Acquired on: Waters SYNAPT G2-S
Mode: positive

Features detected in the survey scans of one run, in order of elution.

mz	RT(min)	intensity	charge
580.420	9.27	2.0e2	-
385.291	9.35	2.2e3	1
532.385	9.35	2.0e3	-
453.291	9.35	1.8e3	2
663.463	9.35	1.7e3	1
570.454	9.35	1.5e3	-
301.074	9.35	1.4e3	1
431.278	9.35	1.4e3	-
545.400	9.35	1.1e3	-
614.480	9.35	9.4e2	-
779.546	9.35	7.4e2	-
541.118	9.35	6.2e2	-
352.896	9.35	5.8e2	-
566.884	9.35	5.4e2	-
128.954	9.35	5.2e2	-
562.362	9.35	5.0e2	-
658.505	9.35	4.8e2	-
839.569	9.35	4.5e2	-
227.126	9.35	3.6e2	-
235.132	9.35	3.5e2	-
329.159	9.35	2.2e2	-
338.340	9.35	2.0e2	-
377.326	9.40	1.1e3	-
187.126	9.40	1.0e3	-
199.180	9.40	9.0e2	-
185.116	9.40	8.7e2	-
213.109	9.40	8.1e2	-
135.003	9.40	7.6e2	-
282.220	9.40	6.9e2	-
421.353	9.40	6.4e2	-
319.258	9.40	6.3e2	-
420.883	9.40	6.2e2	-
233.075	9.40	5.2e2	-
359.218	9.40	4.9e2	-
195.122	9.40	4.1e2	-
284.330	9.40	4.0e2	-
415.278	9.40	4.0e2	-
373.217	9.40	3.9e2	-
106.951	9.40	3.8e2	-
136.048	9.40	3.4e2	-
592.814	9.40	3.4e2	-
232.169	9.40	3.4e2	-
133.076	9.40	3.3e2	-
309.167	9.40	3.2e2	-
591.384	9.40	3.1e2	-
171.149	9.46	1.5e3	1
421.232	9.46	1.2e3	-
457.348	9.46	1.1e3	-
327.228	9.46	1.1e3	-
319.261	9.46	1.0e3	-
289.153	9.46	8.0e2	-
350.253	9.46	5.8e2	-
407.275	9.46	5.5e2	-
151.097	9.46	5.3e2	-
317.135	9.46	5.0e2	-
442.298	9.46	4.7e2	-
285.202	9.46	4.6e2	-
138.055	9.46	4.3e2	-
175.132	9.46	4.0e2	-
317.206	9.46	3.8e2	-
167.079	9.46	3.8e2	-
229.104	9.46	3.6e2	-
313.162	9.46	3.5e2	-
291.156	9.46	3.4e2	-
285.129	9.46	3.3e2	-
270.977	9.46	3.3e2	-
391.285	9.46	3.2e2	-
349.182	9.46	3.1e2	-
351.155	9.46	3.0e2	-
231.137	9.46	3.0e2	-
329.155	9.46	2.7e2	-
473.311	9.46	2.7e2	-
273.131	9.46	2.7e2	-
338.108	9.46	2.2e2	-
158.964	9.54	2.3e3	-
201.073	9.54	1.2e3	-
427.244	9.54	8.9e2	-
339.249	9.54	8.8e2	-
245.099	9.54	8.3e2	-
236.167	9.54	7.7e2	-
114.066	9.54	7.5e2	-
294.940	9.54	5.0e2	-
146.980	9.54	5.0e2	-
559.414	9.54	4.9e2	-
221.115	9.54	4.7e2	-
503.334	9.54	4.5e2	-
241.177	9.54	4.3e2	-
171.063	9.54	3.5e2	-
262.113	9.54	3.4e2	-
329.209	9.54	3.2e2	-
181.095	9.54	2.8e2	-
257.135	9.60	1.3e3	-
282.278	9.60	1.1e3	-
216.922	9.60	7.8e2	-
566.888	9.60	5.2e2	-
255.119	9.60	4.8e2	-
287.146	9.60	4.5e2	-
150.091	9.60	3.8e2	-
335.254	9.60	3.7e2	-
259.115	9.60	3.7e2	-
221.162	9.60	3.4e2	-
294.935	9.60	2.8e2	-
158.154	9.60	2.8e2	-
136.021	9.67	4.9e2	-
125.107	9.67	4.4e2	-
139.086	9.67	3.3e2	-
103.075	9.67	3.1e2	-
845.694	9.67	2.9e2	-
351.250	9.67	2.7e2	-
192.114	9.67	2.2e2	-
361.243	9.67	1.9e2	-
280.194	9.67	1.9e2	-
250.177	9.73	1.5e3	-
430.913	9.73	1.2e3	-
213.146	9.73	1.1e3	-
261.131	9.73	1.0e3	-
242.925	9.73	7.9e2	-
353.265	9.73	7.7e2	-
383.276	9.73	4.0e2	-
237.148	9.73	3.8e2	-
273.094	9.73	3.7e2	-
427.301	9.73	3.7e2	-
225.110	9.73	3.7e2	-
180.113	9.73	3.1e2	-
329.227	9.73	2.6e2	-
360.362	9.73	2.5e2	-
397.292	9.73	2.4e2	-
422.883	9.73	2.3e2	-
164.106	9.73	1.9e2	-
703.544	9.73	1.9e2	-
350.259	9.73	1.9e2	-
261.109	9.81	1.9e3	-
362.925	9.81	1.6e3	-
185.115	9.81	8.5e2	-
207.110	9.81	5.0e2	-
130.065	9.81	5.0e2	-
187.094	9.81	4.9e2	-
258.279	9.81	3.9e2	-
378.898	9.81	3.5e2	-
299.110	9.81	3.5e2	-
191.103	9.81	3.4e2	-
139.123	9.81	2.9e2	-
210.085	9.81	2.5e2	-
415.273	9.81	2.4e2	-
200.184	9.81	1.9e2	-
413.322	9.87	1.8e3	1
305.156	9.87	4.4e2	-
349.267	9.87	4.1e2	-
343.172	9.87	3.7e2	-
846.700	9.87	3.6e2	-
137.071	9.87	3.2e2	-
179.064	9.92	1.3e3	-
702.858	9.92	4.1e2	-
153.113	9.92	3.7e2	-
265.140	9.92	3.3e2	-
272.152	9.92	2.7e2	-
351.100	9.92	2.4e2	-
174.128	10.00	8.5e2	-
393.299	10.00	8.3e2	-
229.106	10.00	4.2e2	-
325.198	10.00	4.1e2	-
136.087	10.00	3.4e2	-
245.135	10.00	3.0e2	-
152.081	10.00	2.8e2	-
178.158	10.00	2.7e2	-
291.231	10.00	2.3e2	-
326.379	10.00	2.1e2	-
253.105	10.00	1.4e2	-
105.954	10.06	9.1e2	-
152.118	10.06	5.1e2	-
277.140	10.06	2.4e2	-
175.098	10.06	2.2e2	-
333.148	10.06	2.2e2	-
187.126	10.14	8.1e2	-
149.083	10.14	5.2e2	-
258.137	10.14	2.7e2	-
331.208	10.19	6.9e2	-
427.337	10.19	4.1e2	-
156.081	10.19	3.5e2	-
471.362	10.19	2.9e2	-
383.317	10.19	2.0e2	-
177.138	10.19	1.8e2	-
495.336	10.27	9.4e2	-
549.409	10.27	6.5e2	-
125.071	10.27	5.3e2	-
289.127	10.27	3.6e2	-
375.211	10.27	3.0e2	-
383.312	10.27	2.4e2	-
141.102	10.27	1.4e2	-
582.403	10.33	1.2e3	-
149.108	10.33	2.5e2	-
182.190	10.33	2.2e2	-
291.195	10.33	2.2e2	-
304.300	10.39	3.7e2	-
191.128	10.39	3.0e2	-
354.288	10.39	2.9e2	-
284.329	10.39	2.3e2	-
488.870	10.39	2.2e2	-
163.124	10.39	1.4e2	-
221.115	10.46	3.1e2	-
